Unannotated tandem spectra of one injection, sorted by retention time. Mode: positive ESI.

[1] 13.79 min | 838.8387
mz_values: [90.977, 129.988, 158.964, 224.273, 226.952, 265.961, 294.938, 362.925, 371.162, 439.154]
intensity_values: [399, 84, 470, 38, 999, 67, 59, 155, 166, 34]

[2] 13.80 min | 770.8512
mz_values: [74.097, 90.977, 129.988, 158.964, 224.278, 226.951, 265.961, 362.926, 371.163, 389.717]
intensity_values: [38, 560, 115, 635, 44, 999, 39, 100, 251, 33]

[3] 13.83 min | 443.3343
mz_values: [73.029, 90.977, 94.047, 214.132, 217.053, 217.078, 303.327, 443.335]
intensity_values: [45, 44, 38, 42, 76, 218, 113, 999]

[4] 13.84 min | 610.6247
mz_values: [57.070, 74.097, 91.966, 135.003, 224.284, 281.294, 282.279, 299.305, 325.872, 537.533]
intensity_values: [52, 240, 30, 30, 61, 271, 999, 237, 36, 68]

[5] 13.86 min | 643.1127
mz_values: [90.977, 158.965, 217.085, 217.111, 303.333, 371.163, 379.004, 412.190, 416.443, 439.149]
intensity_values: [117, 39, 76, 89, 50, 999, 28, 37, 25, 119]

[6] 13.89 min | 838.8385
mz_values: [90.977, 129.988, 158.964, 226.926, 226.951, 265.963, 362.925, 371.163, 430.912, 532.224]
intensity_values: [501, 106, 480, 59, 999, 46, 200, 102, 68, 35]

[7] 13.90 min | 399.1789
mz_values: [142.939, 303.335, 319.224, 399.179]
intensity_values: [280, 27, 30, 999]

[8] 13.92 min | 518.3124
mz_values: [57.070, 74.097, 202.962, 220.973, 235.130, 243.987, 303.334, 315.087, 333.098, 445.222]
intensity_values: [75, 383, 929, 999, 76, 48, 64, 64, 280, 73]

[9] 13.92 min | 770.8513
mz_values: [74.097, 90.977, 129.988, 158.964, 226.952, 265.961, 294.940, 362.924, 371.164, 513.735]
intensity_values: [61, 622, 80, 529, 999, 51, 45, 83, 97, 29]

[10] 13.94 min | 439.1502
mz_values: [90.977, 98.919, 106.951, 158.964, 371.163, 412.189]
intensity_values: [122, 134, 27, 24, 999, 37]

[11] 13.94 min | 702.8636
mz_values: [90.977, 158.964, 226.951, 294.939, 362.926]
intensity_values: [654, 579, 999, 26, 55]

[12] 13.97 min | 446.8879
mz_values: [58.960, 85.889, 91.950, 111.049, 365.149, 383.157, 401.167, 419.177, 424.180]
intensity_values: [42, 39, 40, 53, 50, 108, 999, 257, 84]

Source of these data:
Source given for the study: environmental samples
Acquired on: Q Exactive HF
Preparation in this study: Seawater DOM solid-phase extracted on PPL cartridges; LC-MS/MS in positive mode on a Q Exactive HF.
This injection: method: LC-MS/MS positive mode, Q Exactive HF; material: seawater dissolved organic matter; extract: PPL solid-phase extraction; setting: incubation experiment E1
Data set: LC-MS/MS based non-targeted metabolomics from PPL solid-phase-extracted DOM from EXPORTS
